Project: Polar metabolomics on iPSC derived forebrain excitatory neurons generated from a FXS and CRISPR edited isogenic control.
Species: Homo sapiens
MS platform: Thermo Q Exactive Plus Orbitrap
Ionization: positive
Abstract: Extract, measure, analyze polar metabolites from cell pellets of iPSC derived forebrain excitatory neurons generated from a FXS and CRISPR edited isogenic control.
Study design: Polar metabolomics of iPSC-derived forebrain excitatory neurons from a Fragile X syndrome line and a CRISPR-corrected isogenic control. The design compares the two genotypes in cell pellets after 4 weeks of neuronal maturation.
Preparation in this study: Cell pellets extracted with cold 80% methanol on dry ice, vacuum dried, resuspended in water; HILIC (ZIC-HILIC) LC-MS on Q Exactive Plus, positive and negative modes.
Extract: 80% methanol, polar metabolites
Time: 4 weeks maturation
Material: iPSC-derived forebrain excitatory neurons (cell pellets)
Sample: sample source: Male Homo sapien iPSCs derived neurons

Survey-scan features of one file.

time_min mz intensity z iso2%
8.05 458.065 9.6e4 - -
8.05 169.134 9.4e4 - -
8.05 235.180 9.4e4 - -
8.05 217.067 6.1e4 - -
8.07 140.068 3.9e5 - -
8.07 396.129 2.6e5 - -
8.07 214.012 1.6e5 - -
8.07 183.149 1.6e5 - -
8.07 202.108 1.4e5 - -
8.07 139.988 1.3e5 - -
8.07 116.107 1.3e5 - -
8.07 414.101 1.2e5 - -
8.07 103.053 1.1e5 - -
8.07 228.086 7.2e4 - -
8.07 153.102 6.7e4 - -
8.07 105.074 5.2e4 - -
8.09 232.081 2.5e5 - -
8.09 156.042 2.3e5 - -
8.09 362.083 1.2e5 - -
8.09 274.071 1.1e5 - -
8.09 142.123 8.9e4 - -
8.09 366.109 7.7e4 - -
8.12 309.129 4.8e5 - -
8.12 170.033 2.5e5 - -
8.12 336.087 1.9e5 - -
8.12 259.107 1.8e5 - -
8.14 114.055 4.8e5 - -
8.14 180.102 1.3e5 - -
8.17 132.028 4.5e5 - -
8.17 115.050 2.5e5 - -
8.17 389.179 2.0e5 - -
8.17 421.132 1.9e5 - -
8.17 119.085 1.2e5 - -
8.17 117.102 1.1e5 - -
8.17 184.097 1.1e5 - -
8.17 469.197 1.0e5 - -
8.19 263.146 4.3e5 - -
8.19 87.079 2.3e5 - -
8.19 249.156 1.9e5 - -
8.19 284.106 1.5e5 - -
8.19 124.041 1.1e5 - -
8.19 120.091 1.0e5 - -
8.21 491.180 3.6e5 - -
8.21 159.149 2.9e5 - -
8.21 537.195 2.8e5 - -
8.21 221.018 2.8e5 - -
8.21 72.056 1.7e5 - -
8.21 163.112 1.0e5 - -
8.24 227.125 3.7e5 - -
8.24 87.056 1.9e5 - -
8.24 153.102 1.1e5 - -
8.24 252.144 9.1e4 - -
8.24 112.076 7.9e4 - -
8.24 199.108 6.9e4 - -
8.26 132.093 4.3e5 - -
8.26 156.991 1.9e5 - -
8.26 194.077 1.3e5 - -
8.26 91.054 7.5e4 - -
8.29 139.018 4.8e5 - -
8.29 204.087 1.0e5 - -
8.29 117.066 8.3e4 - -
8.31 229.118 1.7e5 - -
8.31 448.143 1.6e5 - -
8.31 152.022 1.2e5 - -
8.31 221.186 1.1e5 - -
8.31 125.038 1.1e5 - -
8.33 111.092 3.6e5 - -
8.33 130.044 3.6e5 - -
8.33 348.070 2.8e5 - -
8.33 122.072 1.2e5 - -
8.33 136.076 1.1e5 - -
8.33 115.064 7.9e4 - -
8.36 140.082 1.1e5 - -
8.36 213.094 7.7e4 - -
8.38 144.982 3.9e5 - -
8.38 217.129 3.4e5 - -
8.38 147.067 2.3e5 - -
8.38 146.165 1.9e5 - -
8.38 359.091 1.7e5 - -
8.38 148.097 1.0e5 - -
8.38 222.112 8.2e4 - -
8.38 112.112 7.4e4 - -
8.38 126.092 6.3e4 - -
8.38 73.790 5.3e4 - -
8.38 96.064 5.0e4 - -
8.41 315.115 2.9e5 - -
8.41 402.128 2.8e5 - -
8.41 445.165 2.5e5 - -
8.41 126.055 1.9e5 - -
8.41 130.097 1.6e5 - -
8.41 147.134 1.4e5 - -
8.41 147.058 1.4e5 - -
8.41 198.112 1.3e5 - -
8.41 154.087 1.1e5 - -
8.41 180.102 8.6e4 - -
8.41 505.147 8.5e4 - -
8.41 428.036 8.2e4 - -
8.41 158.986 8.0e4 - -
8.41 213.123 5.8e4 - -
8.41 167.154 5.5e4 - -
